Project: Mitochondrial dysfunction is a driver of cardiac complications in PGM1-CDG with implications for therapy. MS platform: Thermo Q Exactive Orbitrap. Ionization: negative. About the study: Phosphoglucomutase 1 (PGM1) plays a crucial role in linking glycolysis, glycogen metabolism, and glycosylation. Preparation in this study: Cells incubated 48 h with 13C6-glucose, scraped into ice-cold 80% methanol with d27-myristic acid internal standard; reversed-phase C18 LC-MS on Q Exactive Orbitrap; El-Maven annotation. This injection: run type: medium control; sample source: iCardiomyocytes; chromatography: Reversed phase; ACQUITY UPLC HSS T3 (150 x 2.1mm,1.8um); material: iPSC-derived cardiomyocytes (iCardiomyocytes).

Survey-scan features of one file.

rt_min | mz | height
16.56 | 270.134 | 1.9e6
16.60 | 130.944 | 1.4e7
16.60 | 116.921 | 3.7e6
16.61 | 132.923 | 3.9e6
16.61 | 175.061 | 3.6e6
16.61 | 198.114 | 1.8e6
16.63 | 155.071 | 1.0e7
16.66 | 155.071 | 1.0e7
16.71 | 157.087 | 9.1e6
16.71 | 119.035 | 3.9e6
16.72 | 115.040 | 4.0e6
16.72 | 116.921 | 3.4e6
16.75 | 157.087 | 9.5e6
16.78 | 369.275 | 5.0e5
16.82 | 100.934 | 5.9e6
16.82 | 119.035 | 3.9e6
16.84 | 289.185 | 3.7e5
16.89 | 100.934 | 6.3e6
16.89 | 258.134 | 7.0e5
16.90 | 119.035 | 4.6e6
16.93 | 155.071 | 1.2e7
16.93 | 119.035 | 5.1e6
16.93 | 115.040 | 4.2e6
16.93 | 132.924 | 3.8e6
16.93 | 116.921 | 3.6e6
16.93 | 159.030 | 1.8e6
16.93 | 205.035 | 1.0e6
16.94 | 111.082 | 3.0e6
16.94 | 288.181 | 2.3e6
16.94 | 192.067 | 1.4e6
16.95 | 224.129 | 9.0e5
16.97 | 100.934 | 5.9e6
17.01 | 160.106 | 5.1e6
17.02 | 241.106 | 9.2e5
17.03 | 129.056 | 7.7e6
17.07 | 129.056 | 1.2e7
17.10 | 141.017 | 1.3e7
17.10 | 116.921 | 3.5e6
17.10 | 99.926 | 2.5e6
17.11 | 130.944 | 1.4e7
17.11 | 168.103 | 7.5e5
17.14 | 129.056 | 1.2e7
17.22 | 141.017 | 1.2e7
17.22 | 145.087 | 9.9e6
17.27 | 145.087 | 9.5e6
17.32 | 100.934 | 6.3e6
17.32 | 133.014 | 4.6e6
17.32 | 187.098 | 4.1e6
17.32 | 116.921 | 3.6e6
17.32 | 143.108 | 2.9e6
17.33 | 119.035 | 3.8e6
17.35 | 141.017 | 1.2e7
17.42 | 145.087 | 9.8e6
17.43 | 141.017 | 1.1e7
17.43 | 100.934 | 6.2e6
17.47 | 100.934 | 5.9e6
17.48 | 119.035 | 4.1e6
17.50 | 145.087 | 1.3e7
17.50 | 100.934 | 5.8e6
17.50 | 99.926 | 2.3e6
17.53 | 119.035 | 4.6e6
17.54 | 141.017 | 1.1e7
17.54 | 144.067 | 3.0e6
17.54 | 165.019 | 1.8e6
17.57 | 170.082 | 5.8e6
17.58 | 130.944 | 1.3e7
17.58 | 145.087 | 1.2e7
17.61 | 141.017 | 1.2e7
17.61 | 100.934 | 6.0e6
17.61 | 133.014 | 4.4e6
17.61 | 165.019 | 2.1e6
17.63 | 286.129 | 1.5e6
17.64 | 170.082 | 6.7e6
17.66 | 119.035 | 4.1e6
17.69 | 132.923 | 3.3e6
17.70 | 116.921 | 3.4e6
17.76 | 175.098 | 2.9e6
17.82 | 119.035 | 4.2e6
17.83 | 141.017 | 1.2e7
17.84 | 100.934 | 5.7e6
17.84 | 159.103 | 4.3e6
17.90 | 139.040 | 3.7e5
17.92 | 167.035 | 7.2e6
17.92 | 100.934 | 5.8e6
17.92 | 119.035 | 4.6e6
17.92 | 132.923 | 3.6e6
17.92 | 157.051 | 3.2e6
17.92 | 113.061 | 1.0e6
17.96 | 170.082 | 9.4e6
17.99 | 141.017 | 1.4e7
17.99 | 100.934 | 6.0e6
18.00 | 116.921 | 3.2e6
18.05 | 119.035 | 4.2e6
18.10 | 175.098 | 4.8e6
18.10 | 211.059 | 4.0e5
18.15 | 169.062 | 4.6e5
18.18 | 116.921 | 3.4e6
18.18 | 128.108 | 6.6e5
18.19 | 274.166 | 1.6e6
18.19 | 159.066 | 1.6e6
18.24 | 133.014 | 4.5e6
18.24 | 132.923 | 3.4e6
18.24 | 115.040 | 3.3e6
18.24 | 115.004 | 4.9e5
18.25 | 119.035 | 5.0e6
18.27 | 303.192 | 5.1e5
18.27 | 240.124 | 4.1e5
18.30 | 119.035 | 4.6e6
18.30 | 116.921 | 3.3e6
18.30 | 142.124 | 1.5e6
18.33 | 240.124 | 6.2e5
18.36 | 302.160 | 4.3e5
18.41 | 240.124 | 6.8e5
18.44 | 119.035 | 4.7e6
18.48 | 154.124 | 4.8e5
18.51 | 240.124 | 6.7e5
18.52 | 119.035 | 3.7e6
18.53 | 116.921 | 3.5e6
18.53 | 137.024 | 8.1e5
18.56 | 99.045 | 1.1e6
18.56 | 240.124 | 7.0e5
18.57 | 100.934 | 6.2e6
18.59 | 240.124 | 7.8e5
18.63 | 240.124 | 8.4e5
18.69 | 171.066 | 2.2e6
18.76 | 195.150 | 5.1e5
18.79 | 116.921 | 3.2e6
18.79 | 143.071 | 1.5e6
18.80 | 130.944 | 1.3e7
18.80 | 133.014 | 4.1e6
18.80 | 230.140 | 7.1e5
18.83 | 145.014 | 2.7e6
18.91 | 186.114 | 4.1e6
18.94 | 187.117 | 4.2e5
19.00 | 185.082 | 1.0e6
19.05 | 210.150 | 3.4e6
19.06 | 100.934 | 7.8e6
19.06 | 260.150 | 4.7e5
19.06 | 368.153 | 2.8e6
19.06 | 355.259 | 1.3e6
19.06 | 371.291 | 7.2e5
19.06 | 384.148 | 4.2e5
19.06 | 283.239 | 4.1e5
19.07 | 295.202 | 8.4e5
19.07 | 297.254 | 5.0e5
19.07 | 413.302 | 4.3e5
19.07 | 227.176 | 3.9e5
19.08 | 113.022 | 1.5e6
19.08 | 399.322 | 9.9e5
19.08 | 284.223 | 9.0e5
19.08 | 328.249 | 5.7e5
19.08 | 282.207 | 5.2e5
19.08 | 385.306 | 5.0e5
19.08 | 343.259 | 4.7e5
19.08 | 299.233 | 3.6e5
19.09 | 401.338 | 9.0e5
19.09 | 369.156 | 4.0e5
19.09 | 354.137 | 3.8e5
19.10 | 99.006 | 6.4e5
19.10 | 344.243 | 5.0e5
19.11 | 357.275 | 1.1e6
19.11 | 181.010 | 9.8e5
19.15 | 263.012 | 9.5e5
19.17 | 141.020 | 4.2e5
19.20 | 223.020 | 7.1e6
19.21 | 116.921 | 5.0e6
19.21 | 169.048 | 1.4e6
19.23 | 230.103 | 3.7e5
19.25 | 251.015 | 4.3e5
19.26 | 281.223 | 5.0e5
19.26 | 141.014 | 4.3e5
19.26 | 387.025 | 4.1e5
19.28 | 141.020 | 3.8e5
19.30 | 100.926 | 3.9e5
19.31 | 209.004 | 7.5e5
19.32 | 147.030 | 7.0e5
19.34 | 415.317 | 4.7e5
19.36 | 100.934 | 9.6e6
19.37 | 345.275 | 6.2e5
19.38 | 127.001 | 4.4e6
19.38 | 169.012 | 1.7e6
19.38 | 185.043 | 1.3e6
19.38 | 156.991 | 1.3e6
19.38 | 240.122 | 3.6e5
19.39 | 305.022 | 2.3e6
19.39 | 203.023 | 2.1e6
19.39 | 291.007 | 4.5e5
19.41 | 365.031 | 1.2e6
19.41 | 147.020 | 8.7e5
19.42 | 299.005 | 2.1e6
19.42 | 202.026 | 1.9e6
19.42 | 183.027 | 6.3e5
19.43 | 283.028 | 4.9e6
19.43 | 187.010 | 1.1e6
19.43 | 236.992 | 7.8e5
19.43 | 229.057 | 6.7e5
19.45 | 257.150 | 6.7e5
19.45 | 269.013 | 6.5e5
19.45 | 381.009 | 6.0e5
19.45 | 311.059 | 4.6e5
19.45 | 399.979 | 3.9e5
19.46 | 217.003 | 9.5e6
19.46 | 299.005 | 2.1e6
19.46 | 317.976 | 1.4e6
19.46 | 316.978 | 1.2e6
19.47 | 147.030 | 6.5e5
19.48 | 99.926 | 3.5e6
19.49 | 117.929 | 3.0e6
19.49 | 113.926 | 2.4e6
19.49 | 128.950 | 1.0e6
19.50 | 202.987 | 7.1e5
19.50 | 197.043 | 6.0e5
19.51 | 244.155 | 2.2e6
19.52 | 318.973 | 4.4e5
19.53 | 189.008 | 9.1e5
19.54 | 208.950 | 7.3e5
19.56 | 131.944 | 2.4e6
19.56 | 99.082 | 1.5e6
19.56 | 260.186 | 6.9e5
19.56 | 300.127 | 4.7e5
19.57 | 155.002 | 3.4e6
19.57 | 101.934 | 1.2e6
19.58 | 236.971 | 2.9e6
19.58 | 147.030 | 8.7e5
19.58 | 238.969 | 4.4e5
19.60 | 132.924 | 5.8e6
19.60 | 171.066 | 1.6e6
19.61 | 117.925 | 4.2e5
19.62 | 235.979 | 5.3e5
19.64 | 238.108 | 1.6e6
19.66 | 234.976 | 7.6e6
19.66 | 235.973 | 4.0e6
19.67 | 203.129 | 1.5e6
19.67 | 221.139 | 1.1e6
19.68 | 166.996 | 4.1e5
19.69 | 119.035 | 4.5e6
19.69 | 163.040 | 1.1e6
19.71 | 239.090 | 9.3e5
19.72 | 141.092 | 1.2e7
19.74 | 132.943 | 6.9e5
19.75 | 157.087 | 1.0e7
19.79 | 239.140 | 5.8e5
19.80 | 147.030 | 1.0e6
19.80 | 215.184 | 4.1e5
19.81 | 199.098 | 6.8e5
19.83 | 263.007 | 4.0e5
19.84 | 184.134 | 4.5e5
19.87 | 285.182 | 3.9e5
19.90 | 187.098 | 3.9e6
19.90 | 272.186 | 7.2e5
19.90 | 209.079 | 4.9e5
19.93 | 200.166 | 6.4e5
19.95 | 147.030 | 1.1e6
19.96 | 87.009 | 8.0e6
19.96 | 103.040 | 5.7e6
19.96 | 212.166 | 5.2e5
19.97 | 254.103 | 4.5e5
19.97 | 289.185 | 4.2e5
20.03 | 113.097 | 1.3e7
20.03 | 158.119 | 7.0e6
20.03 | 209.067 | 2.1e6
20.03 | 198.114 | 1.4e6
20.03 | 145.062 | 6.9e5
20.05 | 116.930 | 6.1e5
20.08 | 228.160 | 2.8e6
20.08 | 195.100 | 2.5e6
20.08 | 302.197 | 5.3e5
20.08 | 242.176 | 4.2e5
20.09 | 94.981 | 1.1e6
20.09 | 108.996 | 8.0e5
20.10 | 286.238 | 2.1e6
20.13 | 185.130 | 5.4e5
20.14 | 115.040 | 6.9e6
20.14 | 114.092 | 1.1e6
20.14 | 133.924 | 6.4e5
20.15 | 274.166 | 2.4e6
20.16 | 222.150 | 1.0e6
20.16 | 270.091 | 5.5e5
20.17 | 100.934 | 9.0e6
20.17 | 156.103 | 5.9e6
20.17 | 186.114 | 3.7e6
20.22 | 169.087 | 2.6e6
20.22 | 135.045 | 6.4e5
20.24 | 184.098 | 1.8e6
20.24 | 125.097 | 1.7e6
20.25 | 270.207 | 6.2e5
20.25 | 229.164 | 3.7e5
20.29 | 159.103 | 1.0e7
20.29 | 171.103 | 5.8e6
20.29 | 116.921 | 5.5e6
20.29 | 147.030 | 1.2e6
20.29 | 300.217 | 4.3e5
20.30 | 132.924 | 5.8e6
20.30 | 200.129 | 3.8e6
20.30 | 121.030 | 3.3e6
20.30 | 214.108 | 1.8e6
20.30 | 182.119 | 1.4e6
20.30 | 240.124 | 9.2e5
20.30 | 212.093 | 6.7e5
20.31 | 270.134 | 6.2e5
20.32 | 171.103 | 4.8e6
20.32 | 397.307 | 4.7e5
20.36 | 116.921 | 4.2e6
20.36 | 337.285 | 7.6e5
20.37 | 270.087 | 6.9e5
20.39 | 146.046 | 4.0e5
20.40 | 214.181 | 2.9e6
20.43 | 271.085 | 4.4e5
20.44 | 147.030 | 1.2e6
20.45 | 142.095 | 2.2e6
20.46 | 256.228 | 1.6e6
20.46 | 298.238 | 6.0e5
20.46 | 101.024 | 5.2e6
20.46 | 116.921 | 4.6e6
20.46 | 96.960 | 5.6e5
20.46 | 87.046 | 5.0e5
20.47 | 100.934 | 8.6e6
20.50 | 202.108 | 2.3e6
20.50 | 352.158 | 2.2e6
20.50 | 173.130 | 4.6e5
20.51 | 115.040 | 6.6e6
20.51 | 129.056 | 4.8e6
20.51 | 117.919 | 1.4e6
20.51 | 144.103 | 1.2e6
20.51 | 168.067 | 9.8e5
20.55 | 250.108 | 6.7e5
20.57 | 224.129 | 2.0e6
20.59 | 400.326 | 3.8e5
20.61 | 339.301 | 3.7e5
20.65 | 399.322 | 1.7e6
20.65 | 147.030 | 1.1e6
20.68 | 296.186 | 5.1e5
20.70 | 290.197 | 4.8e5
20.75 | 197.118 | 5.0e5
20.77 | 323.108 | 4.1e5
20.79 | 147.030 | 7.2e5
20.83 | 287.197 | 4.7e5
20.84 | 130.944 | 1.4e7
20.84 | 119.035 | 4.2e6
20.84 | 147.030 | 5.2e5
20.85 | 116.929 | 9.1e6
20.89 | 241.106 | 3.3e6
20.89 | 319.212 | 2.2e6
20.89 | 499.412 | 8.3e5
20.91 | 341.193 | 5.7e5
20.92 | 369.176 | 8.8e5
20.92 | 388.270 | 5.8e5
20.93 | 116.929 | 7.5e6
20.93 | 159.100 | 9.0e5
20.93 | 227.090 | 4.2e5
20.93 | 386.254 | 3.7e5
20.96 | 142.124 | 5.8e6
20.98 | 130.944 | 1.1e7
20.98 | 119.035 | 3.6e6
21.02 | 142.124 | 7.7e6
21.03 | 159.106 | 6.7e5
21.04 | 186.114 | 4.4e6
21.07 | 240.124 | 4.4e5
21.11 | 119.035 | 4.4e6
21.16 | 256.119 | 5.5e5
21.17 | 184.098 | 4.1e6
21.21 | 240.124 | 4.4e5
21.27 | 130.944 | 1.2e7
21.34 | 243.124 | 4.3e5
21.35 | 286.238 | 3.4e6
21.40 | 116.929 | 7.6e6
21.42 | 157.087 | 1.2e7
21.44 | 143.071 | 2.7e6
21.44 | 212.166 | 1.6e6
21.48 | 113.097 | 4.1e6
21.48 | 239.090 | 7.5e5
21.49 | 326.197 | 6.9e5
21.49 | 464.105 | 6.5e5
21.49 | 246.134 | 3.8e5
21.49 | 147.030 | 3.8e5
21.51 | 116.929 | 9.0e6
21.51 | 207.012 | 1.4e6
21.56 | 201.113 | 6.6e5
21.56 | 130.087 | 6.0e5
21.59 | 244.155 | 1.4e7
21.60 | 147.030 | 4.4e5
21.65 | 214.108 | 1.1e6
21.65 | 147.030 | 5.0e5
21.68 | 252.124 | 5.9e5
21.70 | 210.150 | 1.4e7
21.70 | 116.929 | 9.3e6
21.70 | 147.030 | 5.5e5
21.74 | 240.124 | 2.8e6
21.75 | 173.082 | 4.6e6
21.75 | 216.124 | 1.8e6
21.76 | 286.166 | 1.9e6
21.76 | 147.030 | 5.9e5
21.77 | 271.155 | 1.0e6
21.79 | 116.929 | 1.0e7
21.79 | 103.040 | 5.9e6
21.80 | 184.098 | 8.9e6
21.80 | 218.140 | 7.5e6
21.82 | 141.092 | 5.8e6
21.83 | 268.228 | 3.9e5
21.85 | 147.030 | 6.1e5
